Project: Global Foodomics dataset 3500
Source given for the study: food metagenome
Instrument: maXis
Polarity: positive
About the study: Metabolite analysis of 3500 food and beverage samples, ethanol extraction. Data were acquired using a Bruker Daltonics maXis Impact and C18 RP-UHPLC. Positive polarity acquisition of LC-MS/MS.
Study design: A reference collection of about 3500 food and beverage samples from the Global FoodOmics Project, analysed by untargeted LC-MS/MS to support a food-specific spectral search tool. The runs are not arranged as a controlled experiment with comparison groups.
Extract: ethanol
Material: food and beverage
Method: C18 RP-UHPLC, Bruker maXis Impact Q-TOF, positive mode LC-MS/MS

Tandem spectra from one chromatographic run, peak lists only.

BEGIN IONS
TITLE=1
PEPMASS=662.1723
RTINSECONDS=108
145.0608 100
146.0641 6
195.0102 9
211.0719 17
264.0309 17
274.1039 7
393.0744 7
585.1383 11
622.0291 29
660.1694 18
END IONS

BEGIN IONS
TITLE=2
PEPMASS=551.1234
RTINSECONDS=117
135.0426 4
145.0278 5
163.0395 100
164.0426 10
195.0860 7
273.0280 7
393.0486 7
405.0717 6
411.0605 12
429.0710 13
END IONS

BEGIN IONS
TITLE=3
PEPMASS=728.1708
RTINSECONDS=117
163.0392 51
164.0425 4
355.1026 10
374.0758 4
377.0845 100
378.0876 13
END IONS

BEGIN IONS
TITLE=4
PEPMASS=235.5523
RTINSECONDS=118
89.0391 15
117.0345 18
124.9924 23
135.0435 50
143.0018 25
145.0288 38
161.0146 15
163.0391 100
213.0065 15
231.0175 20
END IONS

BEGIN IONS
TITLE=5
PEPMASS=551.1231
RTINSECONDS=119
135.0443 6
145.0285 7
163.0387 100
164.0424 13
195.0881 10
273.0270 6
387.0596 6
393.0492 5
411.0605 15
429.0719 18
END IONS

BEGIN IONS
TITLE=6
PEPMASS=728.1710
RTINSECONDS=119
163.0390 50
164.0429 6
215.0515 2
355.1029 11
356.1047 2
374.0770 4
377.0845 100
378.0869 10
585.1110 2
END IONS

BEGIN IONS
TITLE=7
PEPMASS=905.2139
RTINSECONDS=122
163.0386 100
164.0428 10
374.0764 95
375.0759 11
551.1218 70
551.6240 29
552.1299 19
585.1111 24
747.1443 33
748.1296 7
END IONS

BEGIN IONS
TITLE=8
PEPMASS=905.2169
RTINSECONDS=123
163.0390 100
164.0435 8
374.0758 65
375.0839 7
551.1226 48
551.6252 27
585.1154 14
586.1173 7
747.1449 20
748.1426 9
END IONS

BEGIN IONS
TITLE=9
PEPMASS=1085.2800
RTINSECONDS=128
163.0397 9
374.0767 10
377.0852 100
378.0883 20
379.0904 3
551.1234 13
551.6259 7
552.1262 4
747.1456 4
END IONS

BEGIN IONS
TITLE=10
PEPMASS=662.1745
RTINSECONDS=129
145.0615 100
146.0649 8
195.0105 11
211.0715 15
264.0331 26
274.1038 7
468.1109 7
585.1378 13
622.0280 24
660.1702 24
END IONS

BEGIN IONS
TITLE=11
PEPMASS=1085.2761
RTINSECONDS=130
163.0395 10
374.0764 12
377.0851 100
378.0879 19
379.0894 4
551.1249 14
551.6255 8
552.1270 3
585.1144 2
747.1469 3
END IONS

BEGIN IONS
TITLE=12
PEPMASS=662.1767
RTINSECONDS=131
145.0615 100
195.0117 10
199.0730 9
211.0721 15
264.0318 21
274.1028 8
393.0744 8
585.1406 14
622.0302 26
660.1711 24
END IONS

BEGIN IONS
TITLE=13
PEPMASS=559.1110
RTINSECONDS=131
145.0273 9
163.0392 100
164.0440 7
330.9946 5
372.9980 11
377.0827 22
378.0839 5
378.9918 7
391.0195 4
409.0239 17
END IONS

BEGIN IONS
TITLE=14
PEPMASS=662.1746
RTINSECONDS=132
145.0611 100
195.0109 10
211.0721 14
236.0375 6
264.0316 24
274.1037 10
393.0752 7
585.1369 12
622.0286 31
660.1712 24
END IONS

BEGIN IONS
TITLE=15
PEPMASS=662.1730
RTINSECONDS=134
145.0612 100
195.0129 9
199.0712 9
211.0715 17
236.0367 7
264.0341 26
274.1020 7
585.1379 9
622.0288 45
660.1729 22
END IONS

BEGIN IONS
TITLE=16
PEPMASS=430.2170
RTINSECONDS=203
86.0968 57
110.0716 100
120.0814 100
177.0538 15
197.1027 12
225.0980 13
233.1637 45
285.1168 45
311.1407 20
372.1475 13
END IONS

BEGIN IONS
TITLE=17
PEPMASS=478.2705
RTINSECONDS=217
89.0620 70
110.0698 95
120.0800 44
129.1012 89
133.0848 57
230.1353 81
235.1392 64
311.1549 45
317.0596 100
394.2265 66
END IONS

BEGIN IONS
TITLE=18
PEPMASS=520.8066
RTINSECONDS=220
129.1037 10
131.0493 17
133.0630 25
151.0374 43
161.0579 100
162.0631 13
165.0519 7
217.1175 10
219.0979 11
279.1279 9
END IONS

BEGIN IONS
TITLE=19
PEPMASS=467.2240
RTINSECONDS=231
132.0789 5
136.0748 100
137.0783 12
159.0903 6
177.0536 15
188.0683 39
205.0952 15
235.1429 27
288.0553 7
303.0421 13
END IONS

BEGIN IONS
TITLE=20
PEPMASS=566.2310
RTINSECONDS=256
147.0052 35
159.0917 21
177.0523 43
199.0344 37
203.0284 27
209.0028 26
227.0129 49
246.1223 40
274.1176 21
389.0434 100
END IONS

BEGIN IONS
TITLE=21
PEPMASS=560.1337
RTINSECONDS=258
123.0068 5
141.0206 5
145.0264 24
163.0375 19
169.0106 51
177.0535 100
178.0585 15
207.0612 5
227.0136 5
363.0676 8
END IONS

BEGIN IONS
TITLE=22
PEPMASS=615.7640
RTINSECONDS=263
110.0706 21
130.0651 30
159.0905 100
163.0403 17
177.0525 20
187.1094 16
246.1229 25
302.1106 15
342.1517 34
557.2377 22
END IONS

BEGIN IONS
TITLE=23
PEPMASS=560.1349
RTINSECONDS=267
123.0064 7
141.0150 7
145.0275 19
163.0369 100
164.0395 8
169.0110 87
177.0536 53
178.0585 5
227.0172 6
349.0461 7
END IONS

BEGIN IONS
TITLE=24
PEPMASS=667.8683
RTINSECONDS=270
86.0959 6
129.1024 11
228.0962 15
260.1958 7
313.1840 10
341.1804 8
365.1896 6
622.0228 100
623.0210 15
667.8699 17
END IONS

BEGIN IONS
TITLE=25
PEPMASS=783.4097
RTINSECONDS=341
129.0574 1
493.1526 2
507.2556 1
637.3441 2
783.4089 100
END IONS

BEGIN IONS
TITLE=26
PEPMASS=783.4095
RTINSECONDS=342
637.3522 3
783.4110 100
END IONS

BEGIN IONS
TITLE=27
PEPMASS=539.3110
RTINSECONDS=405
146.9816 16
184.0744 3
337.2724 12
483.2455 10
484.2462 2
537.3013 100
539.3074 7
END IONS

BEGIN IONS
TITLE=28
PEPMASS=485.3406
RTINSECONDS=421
203.0844 62
215.0860 84
217.0993 79
229.1006 93
241.0997 79
243.1150 59
245.0977 60
259.1112 67
313.2734 85
485.3402 100
END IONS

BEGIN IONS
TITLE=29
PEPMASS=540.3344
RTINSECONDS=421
131.0869 42
163.0067 55
181.0170 65
219.0316 51
229.1095 70
279.1248 53
283.1660 72
299.1305 74
301.1756 48
317.1410 100
END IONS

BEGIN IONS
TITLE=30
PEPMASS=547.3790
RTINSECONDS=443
104.1068 7
184.0728 33
530.3602 5
547.3809 100
END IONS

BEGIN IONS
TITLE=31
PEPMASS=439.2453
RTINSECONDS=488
119.0863 26
131.0859 11
133.1008 19
157.1010 12
159.1159 26
319.1986 10
337.2064 100
338.2093 11
339.1918 48
355.2213 13
END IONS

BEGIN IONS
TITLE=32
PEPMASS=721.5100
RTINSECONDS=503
184.0740 8
721.5057 100
END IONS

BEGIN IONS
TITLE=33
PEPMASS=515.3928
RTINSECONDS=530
184.0759 5
513.3230 10
513.8253 6
515.3931 100
END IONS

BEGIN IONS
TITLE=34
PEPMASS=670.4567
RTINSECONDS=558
447.2840 4
622.0297 5
670.4522 100
END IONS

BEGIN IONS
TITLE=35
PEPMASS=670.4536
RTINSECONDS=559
203.0532 4
365.1130 4
622.0226 4
623.0245 4
670.4517 100
END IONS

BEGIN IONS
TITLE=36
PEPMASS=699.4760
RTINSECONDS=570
117.0916 4
447.2906 4
505.3312 3
699.4738 100
END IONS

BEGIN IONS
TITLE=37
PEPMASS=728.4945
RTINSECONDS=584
157.1180 2
184.0693 2
284.8094 2
389.2457 4
447.2934 2
505.3289 2
563.3791 4
728.4944 100
END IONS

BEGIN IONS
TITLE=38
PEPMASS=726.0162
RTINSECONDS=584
117.0930 74
186.1255 100
337.0988 54
365.1077 51
447.2979 46
448.2910 46
563.3755 55
END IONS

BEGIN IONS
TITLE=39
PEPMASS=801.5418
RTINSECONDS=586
175.1321 7
184.0717 17
365.0988 4
447.2931 4
451.3754 8
801.5400 100
END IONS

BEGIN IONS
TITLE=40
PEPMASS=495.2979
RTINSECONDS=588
494.5643 41
495.2445 6
495.2980 100
495.5714 10
END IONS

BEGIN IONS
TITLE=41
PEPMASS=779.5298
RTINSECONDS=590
117.0927 7
157.1108 3
184.0733 7
365.1108 4
776.1747 4
776.4999 4
776.8232 4
779.5266 100
END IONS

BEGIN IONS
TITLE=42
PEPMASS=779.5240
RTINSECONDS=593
117.0917 3
184.0749 9
776.1718 11
776.5043 14
776.8318 15
777.1764 6
779.5253 100
END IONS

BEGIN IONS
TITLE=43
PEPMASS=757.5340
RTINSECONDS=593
108.0856 16
117.0881 29
159.1321 14
175.1286 25
184.0733 100
233.1719 16
447.2902 23
505.3331 28
563.3710 28
621.4192 16
END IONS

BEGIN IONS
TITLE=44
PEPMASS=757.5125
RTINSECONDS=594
117.0914 4
157.1006 2
175.1343 3
184.0720 9
365.1022 2
389.2516 2
447.2914 3
505.3279 3
563.3745 2
757.5134 100
END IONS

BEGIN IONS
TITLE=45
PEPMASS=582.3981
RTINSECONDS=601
475.9967 5
558.0157 26
582.3987 100
END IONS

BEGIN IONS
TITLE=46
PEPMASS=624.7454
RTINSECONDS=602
393.9677 2
455.9834 2
475.9904 3
477.9858 4
540.0021 10
558.0118 4
622.0237 100
623.0273 18
END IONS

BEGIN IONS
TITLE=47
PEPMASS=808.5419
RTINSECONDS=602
117.0912 3
365.1030 3
491.3182 2
607.4048 4
805.6030 3
808.5454 100
END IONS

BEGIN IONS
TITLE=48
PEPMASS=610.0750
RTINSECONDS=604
117.0914 8
467.2974 5
610.0675 100
END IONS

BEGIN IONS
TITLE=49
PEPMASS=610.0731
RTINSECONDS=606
117.0892 6
389.2419 5
505.3307 5
563.3674 5
610.0681 100
END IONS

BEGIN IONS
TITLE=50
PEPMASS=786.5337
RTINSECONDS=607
184.0714 11
186.1234 2
331.2078 1
389.2502 2
447.2914 2
505.3353 3
563.3779 2
621.4157 2
679.4631 2
786.5327 100
END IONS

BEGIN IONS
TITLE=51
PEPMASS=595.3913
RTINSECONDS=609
203.0535 6
595.3886 100
END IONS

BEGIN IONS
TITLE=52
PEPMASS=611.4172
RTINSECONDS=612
611.3221 3
611.4197 100
611.8400 3
END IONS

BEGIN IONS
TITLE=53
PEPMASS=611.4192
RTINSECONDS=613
133.0839 4
203.0501 5
284.8115 4
611.4178 100
END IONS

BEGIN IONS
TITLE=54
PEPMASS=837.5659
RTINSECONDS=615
117.0914 3
203.0513 2
433.2747 3
607.4067 2
679.4491 3
722.8204 2
837.5643 100
END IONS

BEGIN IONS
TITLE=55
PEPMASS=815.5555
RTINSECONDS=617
115.0753 2
117.0897 3
175.1300 4
215.1469 3
284.8077 2
447.2859 3
563.3593 2
679.4561 2
737.4976 2
815.5537 100
END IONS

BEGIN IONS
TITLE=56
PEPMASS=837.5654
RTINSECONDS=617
365.1053 7
837.5624 100
END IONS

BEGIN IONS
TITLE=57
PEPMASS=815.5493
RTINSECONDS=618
175.1318 2
365.1010 3
447.2866 3
505.3329 3
564.3754 1
621.4070 2
679.4581 3
737.4995 2
795.5375 2
815.5513 100
END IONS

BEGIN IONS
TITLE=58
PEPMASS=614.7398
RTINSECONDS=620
89.0612 5
157.1239 6
505.3300 5
614.7360 100
END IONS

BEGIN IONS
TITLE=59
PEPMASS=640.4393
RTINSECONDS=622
279.1992 3
283.2595 5
284.8086 4
365.1063 4
640.4378 100
END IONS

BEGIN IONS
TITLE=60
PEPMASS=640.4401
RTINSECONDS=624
203.0535 5
283.2672 6
638.6078 3
640.4395 100
END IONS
